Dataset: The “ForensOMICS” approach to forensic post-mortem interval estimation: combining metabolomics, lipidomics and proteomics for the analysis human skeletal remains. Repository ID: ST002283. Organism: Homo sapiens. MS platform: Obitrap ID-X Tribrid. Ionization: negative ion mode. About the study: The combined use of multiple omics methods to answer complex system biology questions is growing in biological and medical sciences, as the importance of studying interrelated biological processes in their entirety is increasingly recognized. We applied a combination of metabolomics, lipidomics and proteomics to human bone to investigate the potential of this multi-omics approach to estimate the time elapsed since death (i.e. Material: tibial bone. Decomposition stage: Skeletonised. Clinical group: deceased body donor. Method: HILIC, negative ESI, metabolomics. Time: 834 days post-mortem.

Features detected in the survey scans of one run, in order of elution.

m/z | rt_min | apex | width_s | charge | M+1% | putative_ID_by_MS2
744.560 | 6.81 | 2.6e5 | 6 | 1 | 46 | C41H78NO10-
616.513 | 6.82 | 9.8e5 | 5 | 1 | 39 | C35H70NO7-
606.483 | 6.82 | 4.2e5 | 5 | 1 | 40 |
749.578 | 6.83 | 1.4e6 | 6 | 1 | 50 |
817.565 | 6.83 | 2.2e5 | 6 | 1 | 41 | C41H83N2NaO10P-
563.465 | 6.85 | 5.8e5 | 5 | 1 | 38 |
517.460 | 6.86 | 3.3e5 | 6 | 1 | 38 |
535.471 | 6.86 | 3.0e5 | 7 | 1 | 34 | C34H63O4-
580.492 | 6.87 | 3.8e6 | 5 | 1 | 38 | C35H66NO5-
694.469 | 6.87 | 8.2e5 | 5 | 1 | 55 |
572.461 | 6.87 | 5.1e5 | 5 | 1 | 39 |
648.481 | 6.87 | 2.9e5 | 6 | 1 | 42 | C36H67NNaO7-
570.463 | 6.88 | 1.6e6 | 5 | - | - |
597.482 | 6.88 | 1.0e6 | 5 | 1 | 38 |
593.439 | 6.89 | 3.2e5 | 5 | 1 | 41 |
639.445 | 6.92 | 3.3e5 | 5 | 1 | 44 |
761.578 | 6.97 | 7.1e5 | 6 | 1 | 43 | SM 35:1;O2, C40H81N2O6P [M+HCOO]-
635.461 | 6.97 | 2.2e5 | 6 | 1 | 40 |
618.471 | 6.98 | 1.1e6 | 5 | 1 | 38 | C37H64NO6-
608.442 | 6.98 | 3.4e5 | 6 | 1 | 36 |
851.561 | 7.02 | 7.2e5 | 5 | 1 | 47 |
833.634 | 7.02 | 3.4e5 | 6 | 1 | 48 |
481.328 | 7.03 | 2.5e5 | 30 | 1 | 34 |
819.618 | 7.08 | 2.9e5 | 6 | 1 | 44 |
610.502 | 7.08 | 2.8e5 | 5 | 1 | 44 |
643.549 | 7.11 | 5.7e5 | 6 | 1 | 44 |
649.486 | 7.13 | 4.5e5 | 6 | 1 | 40 |
659.399 | 7.13 | 3.4e5 | 41 | - | - |
394.261 | 7.13 | 3.0e5 | 10 | 1 | 23 |
739.533 | 7.13 | 2.8e5 | 6 | 1 | 43 |
569.334 | 7.13 | 2.5e5 | 14 | 1 | 46 |
544.311 | 7.13 | 2.3e5 | 10 | 1 | 34 |
632.497 | 7.14 | 1.2e7 | 7 | 1 | 42 |
622.469 | 7.14 | 1.0e6 | 6 | 1 | 42 |
616.455 | 7.14 | 2.2e5 | 6 | 1 | 43 |
700.485 | 7.15 | 1.2e6 | 7 | 1 | 47 |
768.472 | 7.15 | 3.1e5 | 8 | 1 | 44 |
677.500 | 7.16 | 4.7e5 | 5 | 1 | 43 |
491.357 | 7.20 | 7.6e6 | 54 | 1 | 38 |
449.310 | 7.20 | 2.5e6 | 78 | 1 | 30 |
658.397 | 7.20 | 6.7e5 | 37 | - | - |
616.350 | 7.20 | 3.5e5 | 37 | 1 | 43 |
641.373 | 7.20 | 2.9e5 | 63 | 1 | 49 |
600.518 | 7.20 | 2.7e5 | 8 | 1 | 42 | C35H70NO6-
630.471 | 7.20 | 2.5e5 | 7 | 1 | 48 |
591.460 | 7.21 | 1.9e7 | 6 | 1 | 39 | C36H63O6-
659.448 | 7.22 | 8.5e5 | 7 | 1 | 40 |
581.432 | 7.23 | 2.6e6 | 7 | 1 | 38 |
608.451 | 7.23 | 1.1e6 | 7 | 1 | 37 |
705.437 | 7.24 | 2.3e5 | 7 | 1 | 48 |
865.577 | 7.24 | 2.2e5 | 8 | - | - |
706.488 | 7.25 | 2.0e6 | 6 | 1 | 46 |
489.393 | 7.25 | 9.0e5 | 6 | 1 | 33 |
495.476 | 7.25 | 2.6e5 | 5 | 1 | 36 |
696.459 | 7.25 | 2.2e5 | 5 | 1 | 50 |
568.492 | 7.26 | 1.8e6 | 5 | 1 | 39 | C34H66NO5-
682.469 | 7.26 | 3.5e5 | 5 | 1 | 54 |
558.463 | 7.27 | 7.1e5 | 5 | 1 | 40 |
585.482 | 7.27 | 3.7e5 | 5 | 1 | 43 |
823.605 | 7.28 | 4.2e5 | 6 | 1 | 55 |
833.634 | 7.29 | 8.7e5 | 7 | 1 | 54 |
615.492 | 7.30 | 2.9e5 | 5 | 1 | 43 |
598.502 | 7.31 | 1.4e6 | 5 | 1 | 40 | C35H68NO6-
588.474 | 7.31 | 7.4e5 | 5 | 1 | 37 |
607.455 | 7.31 | 6.7e5 | 5 | - | - |
648.482 | 7.31 | 1.0e6 | 6 | 1 | 42 |
807.618 | 7.33 | 6.2e5 | 6 | 1 | 52 |
638.453 | 7.33 | 2.3e5 | 6 | 1 | 45 |
800.587 | 7.33 | 2.1e5 | 6 | 1 | 44 |
797.589 | 7.34 | 3.0e5 | 7 | 1 | 53 |
801.561 | 7.43 | 2.7e5 | 5 | 1 | 38 |
843.580 | 7.44 | 5.0e5 | 6 | 1 | 52 |
775.594 | 7.46 | 3.0e6 | 5 | 1 | 48 | C42H84N2O8P-
753.549 | 7.46 | 8.0e5 | 6 | 1 | 50 |
804.573 | 7.47 | 2.9e5 | 7 | 1 | 44 |
847.649 | 7.48 | 1.3e6 | 6 | 1 | 55 |
605.476 | 7.48 | 5.7e5 | 6 | 1 | 49 |
830.588 | 7.49 | 9.8e5 | 7 | 1 | 46 | PC 36:2, C44H84NO8P [M+HCOO]-
837.620 | 7.49 | 5.9e5 | 5 | 1 | 54 |
559.344 | 7.50 | 2.8e5 | 32 | - | - |
519.403 | 7.52 | 5.9e5 | 5 | 1 | 35 |
473.398 | 7.52 | 3.5e5 | 5 | 1 | 34 |
509.374 | 7.53 | 2.5e5 | 5 | 1 | 35 |
811.605 | 7.54 | 3.8e5 | 6 | 1 | 49 |
821.634 | 7.55 | 7.7e5 | 5 | 1 | 54 |
837.581 | 7.55 | 2.2e5 | 5 | 1 | 49 |
801.609 | 7.56 | 2.5e5 | 6 | 1 | 51 | SM 38:2;O2, C43H85N2O6P [M+HCOO]-
756.551 | 7.66 | 3.4e5 | 6 | 1 | 49 |
715.606 | 7.66 | 2.1e5 | 5 | 1 | 57 |
613.541 | 7.69 | 2.7e5 | 5 | 1 | 39 |
737.547 | 7.69 | 2.7e5 | 5 | 1 | 56 |
640.560 | 7.69 | 2.1e5 | 5 | 1 | 43 |
623.570 | 7.70 | 7.5e5 | 5 | 1 | 45 |
609.554 | 7.71 | 2.6e5 | 5 | 1 | 39 |
572.479 | 7.72 | 1.1e7 | 6 | 1 | 36 |
599.498 | 7.72 | 4.1e6 | 7 | 1 | 37 |
696.485 | 7.72 | 3.7e6 | 6 | 1 | 55 |
650.495 | 7.72 | 2.1e6 | 6 | 1 | 43 |
1109.989 | 7.72 | 1.0e6 | 5 | 1 | 82 |
1120.017 | 7.72 | 5.8e5 | 4 | 1 | 83 |
536.502 | 7.72 | 3.0e5 | 5 | 1 | 38 |
582.508 | 7.73 | 4.1e7 | 5 | 1 | 39 | C35H68NO5-
621.518 | 7.73 | 6.7e5 | 6 | 1 | 40 |
777.609 | 7.77 | 3.9e5 | 6 | 1 | 52 | SM 36:0;O2, C41H85N2O6P [M+HCOO]-
644.544 | 7.77 | 2.9e5 | 5 | 1 | 37 | C37H74NO7-
608.523 | 7.83 | 2.0e6 | 6 | 1 | 39 | C37H70NO5-
598.495 | 7.83 | 9.9e5 | 5 | - | - |
625.513 | 7.83 | 4.4e5 | 5 | 1 | 41 |
722.500 | 7.83 | 3.8e5 | 6 | 1 | 52 |
563.502 | 7.87 | 2.1e6 | 6 | 1 | 41 | C36H67O4-
537.486 | 7.87 | 1.2e6 | 5 | 1 | 35 | C34H65O4-
609.506 | 7.87 | 4.3e5 | 5 | 1 | 51 |
583.491 | 7.87 | 3.5e5 | 4 | 1 | 47 |
628.549 | 7.87 | 2.3e5 | 5 | 1 | 47 | C37H74NO6-
631.489 | 7.87 | 2.2e5 | 6 | - | - |
649.586 | 7.89 | 2.3e5 | 10 | 1 | 46 |
545.455 | 7.90 | 2.8e5 | 4 | 1 | 40 |
604.456 | 7.93 | 2.4e5 | 6 | 1 | 31 |
671.580 | 8.00 | 3.3e5 | 5 | 1 | 46 |
596.523 | 8.01 | 2.3e5 | 6 | 1 | 39 |
767.564 | 8.02 | 2.1e6 | 5 | 1 | 50 |
563.502 | 8.02 | 6.5e5 | 6 | 1 | 42 | C36H67O4-
757.536 | 8.02 | 5.9e5 | 5 | 1 | 50 |
607.455 | 8.02 | 4.4e5 | 5 | - | - |
584.523 | 8.03 | 2.3e6 | 5 | 1 | 37 |
574.495 | 8.03 | 1.0e6 | 5 | 1 | 40 |
698.500 | 8.03 | 3.5e5 | 5 | 1 | 55 |
818.588 | 8.03 | 2.3e5 | 6 | 1 | 53 | PC 35:1, C43H84NO8P [M+HCOO]-
601.513 | 8.04 | 4.2e5 | 5 | 1 | 39 |
844.603 | 8.05 | 2.7e5 | 5 | 1 | 53 | PC 37:2, C45H86NO8P [M+HCOO]-
581.432 | 8.08 | 4.9e5 | 5 | 1 | 37 |
591.460 | 8.08 | 4.1e5 | 4 | 1 | 43 |
628.550 | 8.08 | 2.3e5 | 5 | 1 | 51 | C37H74NO6-
608.454 | 8.08 | 2.1e5 | 8 | 1 | 39 |
481.329 | 8.14 | 3.5e5 | 85 | - | - |
596.524 | 8.16 | 1.5e6 | 5 | 1 | 40 | C36H70NO5-
586.495 | 8.16 | 7.4e5 | 5 | 1 | 40 |
613.513 | 8.16 | 3.4e5 | 5 | 1 | 39 |
710.501 | 8.16 | 2.4e5 | 5 | 1 | 63 |
574.495 | 8.20 | 3.1e5 | 5 | 1 | 38 |
831.652 | 8.20 | 2.1e5 | 8 | 1 | 64 |
584.524 | 8.21 | 6.4e5 | 5 | 1 | 42 |
563.339 | 8.24 | 2.6e5 | 5 | 1 | 49 |
523.507 | 8.24 | 2.1e5 | 5 | 1 | 30 | C34H67O3-
803.625 | 8.30 | 1.3e6 | 5 | 1 | 51 | SM 38:1;O2, C43H87N2O6P [M+HCOO]-
871.612 | 8.31 | 2.3e5 | 5 | 1 | 57 | C45H89N2NaO10P-
473.398 | 8.32 | 1.4e6 | 5 | 1 | 34 | C31H53O3-
730.436 | 8.32 | 4.9e5 | 90 | 1 | 57 |
855.656 | 8.33 | 1.9e6 | 5 | 1 | 56 | C47H91N2O6P [M+HCOO]-
923.643 | 8.34 | 3.4e5 | 5 | 1 | 53 |
829.641 | 8.39 | 1.1e6 | 6 | 1 | 53 | SM 40:2;O2, C45H89N2O6P [M+HCOO]-
743.638 | 8.44 | 3.6e5 | 5 | 1 | 54 |
674.462 | 8.55 | 2.4e5 | 5 | 1 | 43 |
649.550 | 8.56 | 2.3e5 | 6 | 1 | 40 |
610.539 | 8.56 | 9.7e6 | 5 | 1 | 40 | C37H72NO5-
600.510 | 8.56 | 4.0e6 | 6 | 1 | 41 |
627.529 | 8.56 | 1.4e6 | 6 | 1 | 38 |
724.516 | 8.56 | 1.1e6 | 6 | 1 | 54 |
678.526 | 8.57 | 6.0e5 | 5 | 1 | 42 | C38H73NNaO7-
858.619 | 8.58 | 1.3e6 | 5 | 1 | 53 | PC 38:2, C46H88NO8P [M+HCOO]-
672.576 | 8.58 | 3.6e5 | 5 | 1 | 39 | C39H78NO7-
926.606 | 8.58 | 2.1e5 | 5 | 1 | 72 |
759.632 | 8.60 | 2.9e5 | 5 | 1 | 60 |
686.591 | 8.61 | 2.4e5 | 5 | 1 | 43 | C40H80NO7-
843.656 | 8.62 | 3.7e5 | 5 | 1 | 51 | SM 41:2;O2, C46H91N2O6P [M+HCOO]-
743.580 | 8.63 | 7.3e5 | 13 | 1 | 55 |
636.555 | 8.65 | 6.9e5 | 6 | 1 | 47 | C39H74NO5-
626.526 | 8.65 | 3.6e5 | 6 | - | - |
632.488 | 8.68 | 4.2e5 | 5 | 1 | 39 |
356.279 | 8.68 | 2.8e5 | 4 | 1 | 25 |
817.641 | 8.69 | 4.0e5 | 5 | 1 | 49 | SM 39:1;O2, C44H89N2O6P [M+HCOO]-
876.675 | 8.70 | 4.7e5 | 5 | - | - | C48H94NO12-
706.573 | 8.72 | 7.0e5 | 5 | 1 | 46 |
716.602 | 8.73 | 1.1e6 | 5 | 1 | 46 |
699.612 | 8.75 | 8.3e5 | 5 | 1 | 48 |
591.533 | 8.75 | 5.3e5 | 5 | 1 | 40 | C38H71O4-
689.584 | 8.75 | 2.4e5 | 6 | 1 | 48 |
565.518 | 8.78 | 3.0e5 | 5 | 1 | 40 |
708.612 | 8.81 | 2.4e5 | 6 | 1 | 46 |
612.554 | 8.83 | 8.5e5 | 5 | 1 | 39 |
602.526 | 8.83 | 3.9e5 | 5 | 1 | 44 |
682.596 | 8.84 | 2.3e5 | 5 | 1 | 47 |
1016.721 | 8.86 | 5.3e5 | 5 | 1 | 64 | C55H102NO15-
609.555 | 8.87 | 2.4e5 | 5 | 1 | 35 |
656.581 | 8.87 | 2.3e5 | 5 | 1 | 49 | C39H78NO6-
990.705 | 8.91 | 4.5e5 | 5 | 1 | 58 |
624.554 | 8.94 | 3.2e5 | 5 | 1 | 41 |
890.690 | 8.94 | 3.1e5 | 5 | 1 | 51 | C49H96NO12-
668.581 | 8.95 | 3.0e5 | 5 | 1 | 44 | C40H78NO6-
707.549 | 8.97 | 2.6e5 | 5 | 1 | 53 |
857.671 | 8.97 | 5.7e6 | 5 | 1 | 54 | C48H94N2O8P-
925.659 | 8.97 | 1.0e6 | 5 | 1 | 51 |
772.483 | 8.97 | 4.4e5 | 95 | - | - |
993.645 | 8.97 | 3.6e5 | 5 | 1 | 57 |
863.767 | 8.98 | 6.5e5 | 5 | 1 | 65 |
683.420 | 9.00 | 3.4e5 | 106 | - | - |
831.656 | 9.02 | 4.3e6 | 5 | 1 | 52 |
899.643 | 9.02 | 8.2e5 | 5 | 1 | 55 |
988.744 | 9.03 | 3.1e5 | 5 | 1 | 55 |
967.630 | 9.03 | 2.6e5 | 6 | 1 | 51 |
743.580 | 9.04 | 2.9e5 | 8 | 1 | 54 |
730.617 | 9.07 | 8.4e5 | 5 | 1 | 48 |
720.589 | 9.07 | 4.6e5 | 5 | 1 | 48 |
904.705 | 9.14 | 3.3e5 | 5 | 1 | 61 | C50H98NO12-
854.668 | 9.18 | 4.6e5 | 5 | 1 | 57 | C49H92NO10-
828.654 | 9.24 | 6.4e5 | 5 | 1 | 51 | C47H90NO10-
726.622 | 9.24 | 2.1e5 | 9 | 1 | 48 | C43H84NO7-
690.577 | 9.27 | 6.7e5 | 2 | - | - | C40H81NO5 [M+Cl]-
700.607 | 9.29 | 1.9e6 | 5 | 1 | 43 | C40H81NO5 [M+HCOO]-
628.541 | 9.29 | 1.5e6 | 5 | 1 | 44 |
752.547 | 9.29 | 3.5e5 | 5 | - | - |
692.577 | 9.29 | 3.2e5 | 5 | 1 | 46 |
638.570 | 9.30 | 3.4e6 | 5 | 1 | 48 |
714.622 | 9.30 | 8.0e5 | 8 | 1 | 47 | C42H84NO7-
706.557 | 9.30 | 2.2e5 | 5 | 1 | 40 |
704.594 | 9.30 | 5.4e5 | 8 | 1 | 48 |
768.594 | 9.30 | 2.4e5 | 5 | 1 | 49 | C42H83NNaO9-
690.601 | 9.31 | 4.6e6 | 5 | 1 | 49 | C43H80NO5-
680.573 | 9.31 | 2.2e6 | 5 | 1 | 51 |
707.592 | 9.31 | 6.9e5 | 5 | 1 | 50 |
804.579 | 9.31 | 4.5e5 | 6 | 1 | 56 |
758.589 | 9.31 | 3.3e5 | 5 | 1 | 46 | C44H81NNaO7-
845.671 | 9.35 | 1.2e6 | 5 | 1 | 52 | SM 41:1;O2, C46H93N2O6P [M+HCOO]-
654.557 | 9.35 | 1.2e6 | 5 | 1 | 55 |
913.659 | 9.35 | 2.4e5 | 5 | 1 | 52 | C48H95N2NaO10P-
664.586 | 9.36 | 2.8e6 | 5 | 1 | 41 | C41H78NO5-
778.561 | 9.36 | 2.6e5 | 5 | 1 | 56 |
727.643 | 9.39 | 1.1e6 | 5 | 1 | 49 |
744.633 | 9.40 | 1.2e7 | 5 | 1 | 48 | C43H86NO8-
734.604 | 9.40 | 5.6e6 | 5 | 1 | 47 |
698.627 | 9.40 | 2.0e6 | 5 | 1 | 46 |
858.609 | 9.40 | 5.0e5 | 5 | 1 | 57 |
773.485 | 9.40 | 3.0e5 | 88 | - | - |
783.643 | 9.40 | 2.7e5 | 4 | 1 | 49 |
812.620 | 9.41 | 1.6e6 | 5 | 1 | 53 |
761.623 | 9.41 | 6.4e5 | 5 | 1 | 49 |
880.606 | 9.41 | 3.4e5 | 5 | 1 | 50 |
527.445 | 9.45 | 2.0e7 | 5 | 1 | 38 | C35H59O3-
718.610 | 9.49 | 2.3e5 | 6 | - | - |
710.627 | 9.51 | 7.7e5 | 5 | 1 | 46 |
700.598 | 9.51 | 4.0e5 | 5 | - | - |
640.586 | 9.51 | 3.7e5 | 5 | 1 | 42 | C39H78NO5-
1018.736 | 9.52 | 6.6e5 | 5 | 1 | 69 | C55H104NO15-
842.668 | 9.53 | 2.7e5 | 5 | 1 | 54 | C48H92NO10-
684.612 | 9.54 | 8.4e5 | 5 | 1 | 45 | C41H82NO6-
674.583 | 9.54 | 5.0e5 | 5 | 1 | 38 |
701.602 | 9.54 | 3.0e5 | 6 | - | - |
678.601 | 9.57 | 1.0e6 | 5 | 1 | 46 | C42H80NO5-
668.573 | 9.57 | 5.7e5 | 5 | 1 | 57 |
735.580 | 9.57 | 2.7e5 | 5 | 1 | 47 |
704.594 | 9.60 | 4.1e5 | 5 | 1 | 48 |
716.593 | 9.60 | 2.5e5 | 5 | 1 | 43 |
682.595 | 9.61 | 2.4e5 | 6 | 1 | 46 |
652.586 | 9.62 | 1.1e6 | 5 | 1 | 46 |
714.622 | 9.62 | 7.3e5 | 6 | 1 | 44 | C42H84NO7-
642.557 | 9.62 | 5.5e5 | 5 | 1 | 49 |
726.622 | 9.62 | 4.4e5 | 5 | 1 | 47 | C43H84NO7-
859.687 | 9.65 | 5.6e6 | 5 | 1 | 54 |
927.674 | 9.65 | 1.0e6 | 5 | 1 | 58 | C49H97N2NaO10P-
691.534 | 9.65 | 5.6e5 | 116 | - | - |
995.661 | 9.65 | 3.1e5 | 6 | 1 | 65 |
849.658 | 9.65 | 2.4e5 | 6 | 1 | 52 |
742.654 | 9.66 | 7.7e5 | 5 | 1 | 47 | C44H88NO7-
732.625 | 9.66 | 3.6e5 | 5 | 1 | 48 |
807.622 | 9.67 | 3.0e5 | 42 | - | - |
712.642 | 9.70 | 2.2e5 | 5 | 1 | 59 |
758.648 | 9.71 | 1.6e6 | 5 | 1 | 46 |
748.620 | 9.71 | 1.0e6 | 5 | 1 | 50 |
754.653 | 9.78 | 2.3e5 | 5 | 1 | 50 | C45H88NO7-
856.684 | 9.82 | 7.0e5 | 5 | 1 | 52 | C49H94NO10-
698.627 | 9.85 | 3.1e5 | 5 | 1 | 49 |
731.628 | 9.85 | 2.9e5 | 5 | 1 | 68 |
682.589 | 9.85 | 6.8e6 | 5 | 1 | 49 |
709.607 | 9.85 | 1.7e6 | 5 | 1 | 46 |
806.593 | 9.85 | 1.1e6 | 5 | 1 | 59 |
692.617 | 9.86 | 2.1e7 | 5 | 1 | 48 | C43H82NO5-
760.604 | 9.86 | 1.4e6 | 5 | 1 | 44 | C44H83NNaO7-
728.638 | 9.89 | 5.5e6 | 5 | 1 | 47 | C43H86NO7-
718.610 | 9.89 | 2.0e6 | 6 | 1 | 50 | C42H85NO5 [M+Cl]-
796.625 | 9.89 | 7.3e5 | 5 | 1 | 50 |
745.628 | 9.89 | 3.0e5 | 6 | 1 | 51 |
842.614 | 9.89 | 2.2e5 | 6 | 1 | 64 |
734.588 | 9.90 | 8.7e5 | 5 | 1 | 47 | C42H81NNaO7-
780.578 | 9.90 | 7.8e5 | 5 | 1 | 60 |
682.629 | 9.90 | 3.2e5 | 5 | 1 | 52 |
666.602 | 9.91 | 1.4e7 | 5 | 1 | 46 | C41H80NO5-
656.573 | 9.92 | 4.0e6 | 5 | 1 | 45 |
1021.772 | 9.93 | 2.4e5 | 5 | 1 | 68 |
755.674 | 9.96 | 2.7e5 | 5 | 1 | 58 |
772.664 | 9.98 | 1.1e7 | 5 | 1 | 49 |
762.635 | 9.98 | 5.9e6 | 5 | 1 | 47 |
840.651 | 9.98 | 1.5e6 | 4 | 1 | 53 |
726.658 | 9.98 | 1.5e6 | 5 | 1 | 52 |
908.638 | 9.98 | 3.3e5 | 5 | 1 | 63 |
886.641 | 9.98 | 3.3e5 | 5 | 1 | 62 |
789.654 | 9.99 | 5.6e5 | 5 | 1 | 50 |
706.632 | 10.03 | 6.7e5 | 5 | 1 | 49 | C44H84NO5-
696.604 | 10.04 | 3.3e5 | 10 | - | - |
695.636 | 10.07 | 3.4e5 | 5 | 1 | 26 |
684.603 | 10.07 | 3.2e5 | 5 | 1 | 65 |
668.617 | 10.10 | 1.0e6 | 5 | 1 | 46 | C41H82NO5-
658.588 | 10.10 | 4.8e5 | 5 | 1 | 47 |
712.643 | 10.13 | 5.5e6 | 4 | 1 | 46 | C42H85NO4 [M+HCOO]-
702.615 | 10.13 | 2.7e6 | 5 | 1 | 46 |
780.630 | 10.13 | 6.3e5 | 4 | 1 | 45 | C44H87NNaO8-
729.634 | 10.13 | 5.8e5 | 5 | 1 | 48 |
826.620 | 10.13 | 3.8e5 | 5 | 1 | 60 |
742.654 | 10.17 | 8.1e5 | 5 | 1 | 50 | C44H88NO7-
710.627 | 10.17 | 5.5e5 | 5 | 1 | 52 | C43H84NO6-
732.625 | 10.17 | 4.6e5 | 5 | 1 | 52 | C43H87NO5 [M+Cl]-
860.694 | 10.17 | 3.1e5 | 5 | 1 | 53 |
700.599 | 10.18 | 3.1e5 | 5 | 1 | 58 |
680.617 | 10.19 | 5.7e6 | 5 | 1 | 48 | C42H82NO5-
670.589 | 10.19 | 2.7e6 | 5 | 1 | 46 |
697.607 | 10.19 | 7.3e5 | 5 | 1 | 46 |
748.604 | 10.19 | 4.3e5 | 5 | 1 | 46 | C43H83NNaO7-
794.594 | 10.19 | 4.1e5 | 5 | - | - |
786.680 | 10.25 | 1.3e6 | 5 | 1 | 53 | C46H92NO8-
776.651 | 10.25 | 1.0e6 | 5 | 1 | 51 |
740.674 | 10.25 | 2.1e5 | 5 | 1 | 52 | C45H90NO6-
791.710 | 10.36 | 2.3e5 | 5 | 1 | 49 |
720.648 | 10.39 | 7.0e5 | 5 | 1 | 50 | C45H86NO5-
726.659 | 10.39 | 5.7e5 | 5 | 1 | 49 | C43H87NO4 [M+HCOO]-
710.620 | 10.39 | 4.2e5 | 4 | - | - |
716.630 | 10.39 | 2.7e5 | 5 | 1 | 50 |
746.641 | 10.41 | 1.4e6 | 4 | 1 | 51 | C44H89ClNO5-
756.669 | 10.42 | 2.6e6 | 5 | 1 | 50 | C45H90NO7-
824.656 | 10.42 | 3.8e5 | 4 | 1 | 53 |
684.604 | 10.45 | 7.5e6 | 6 | 1 | 47 |
762.620 | 10.45 | 1.8e6 | 4 | 1 | 45 | C44H85NNaO7-
711.623 | 10.45 | 1.6e6 | 6 | 1 | 49 |
808.610 | 10.45 | 1.2e6 | 6 | 1 | 61 |
733.643 | 10.45 | 3.3e5 | 6 | 1 | 47 |
678.638 | 10.45 | 2.7e5 | 5 | 1 | 55 |
648.625 | 10.45 | 2.1e5 | 5 | - | - |
694.633 | 10.46 | 2.9e7 | 5 | 1 | 48 | C43H84NO5-
800.695 | 10.51 | 9.1e5 | 5 | 1 | 54 |
790.666 | 10.51 | 4.9e5 | 5 | 1 | 55 |
677.549 | 10.53 | 4.7e5 | 5 | 1 | 53 |
696.648 | 10.64 | 1.6e6 | 5 | 1 | 45 | C43H86NO5-
686.619 | 10.64 | 7.8e5 | 5 | 1 | 47 |
740.675 | 10.66 | 7.2e5 | 5 | 1 | 52 | C45H90NO6-
730.646 | 10.66 | 4.0e5 | 5 | 1 | 55 |
770.685 | 10.68 | 3.5e5 | 5 | 1 | 57 | C46H92NO7-
760.656 | 10.68 | 3.2e5 | 5 | 1 | 38 |
764.576 | 10.69 | 8.1e5 | 113 | 1 | 44 |
708.648 | 10.71 | 7.9e5 | 6 | 1 | 52 | C44H86NO5-
698.620 | 10.71 | 4.8e5 | 6 | 1 | 47 |
754.547 | 10.74 | 2.7e5 | 44 | - | - |
844.700 | 10.79 | 8.5e5 | 5 | 1 | 55 |
834.670 | 10.79 | 4.3e5 | 5 | 1 | 55 |
763.573 | 10.81 | 1.3e6 | 123 | - | - |
831.560 | 10.81 | 2.7e5 | 78 | - | - |
755.544 | 10.83 | 2.4e5 | 48 | - | - |
819.741 | 10.87 | 1.0e6 | 6 | 1 | 63 |
865.746 | 10.87 | 5.9e5 | 5 | 1 | 58 |
845.756 | 10.90 | 4.7e5 | 9 | 1 | 57 |
891.762 | 10.90 | 2.2e5 | 9 | 1 | 60 |
753.544 | 10.92 | 4.5e5 | 75 | - | - |
784.700 | 10.92 | 4.0e5 | 5 | 1 | 56 |
774.671 | 10.92 | 3.2e5 | 4 | 1 | 55 |
722.664 | 10.97 | 6.7e5 | 5 | 1 | 51 |
712.635 | 10.97 | 4.4e5 | 5 | 1 | 46 |
797.591 | 11.11 | 3.4e5 | 81 | - | - |
805.620 | 11.17 | 1.8e6 | 117 | - | - |
807.622 | 11.17 | 5.0e5 | 108 | - | - |
828.705 | 11.26 | 1.7e6 | 5 | 1 | 55 | C52H94NO6-
818.677 | 11.26 | 9.2e5 | 5 | 1 | 53 |
801.658 | 11.38 | 3.8e5 | 6 | 1 | 59 |
796.594 | 11.39 | 4.2e5 | 79 | - | - |
874.610 | 11.45 | 2.2e5 | 85 | - | - |
795.591 | 11.47 | 6.2e5 | 81 | - | - |
806.623 | 11.50 | 1.1e6 | 117 | - | - |
873.607 | 11.50 | 3.4e5 | 108 | - | - |
815.673 | 11.53 | 3.9e5 | 6 | 1 | 51 |
868.633 | 11.77 | 2.6e5 | 59 | - | - |
835.612 | 12.04 | 8.1e5 | 128 | - | - |
837.614 | 12.04 | 2.6e5 | 128 | 1 | 44 |
836.614 | 12.17 | 5.0e5 | 128 | - | - |
867.630 | 12.25 | 3.8e5 | 100 | - | - |
869.630 | 12.26 | 2.3e5 | 95 | - | - |
771.757 | 12.37 | 2.2e5 | 8 | 1 | 57 |
1053.880 | 12.50 | 2.5e6 | 6 | 1 | 76 |
879.661 | 12.66 | 6.2e5 | 124 | - | - |
867.630 | 12.71 | 3.9e5 | 19 | 1 | 67 |
909.677 | 12.72 | 2.2e5 | 18 | 1 | 73 |
481.328 | 12.76 | 2.5e5 | 20 | 1 | 37 |
877.659 | 13.01 | 1.8e6 | 124 | 1 | 68 |
880.661 | 13.01 | 2.4e5 | 123 | - | - |
867.630 | 13.07 | 3.2e5 | 15 | 1 | 69 |
920.708 | 13.08 | 8.9e5 | 124 | - | - |
919.706 | 13.62 | 1.1e6 | 125 | - | - |
921.708 | 13.62 | 4.3e5 | 112 | - | - |
987.786 | 13.63 | 2.3e5 | 87 | - | - |
909.677 | 13.68 | 2.4e5 | 15 | - | - |
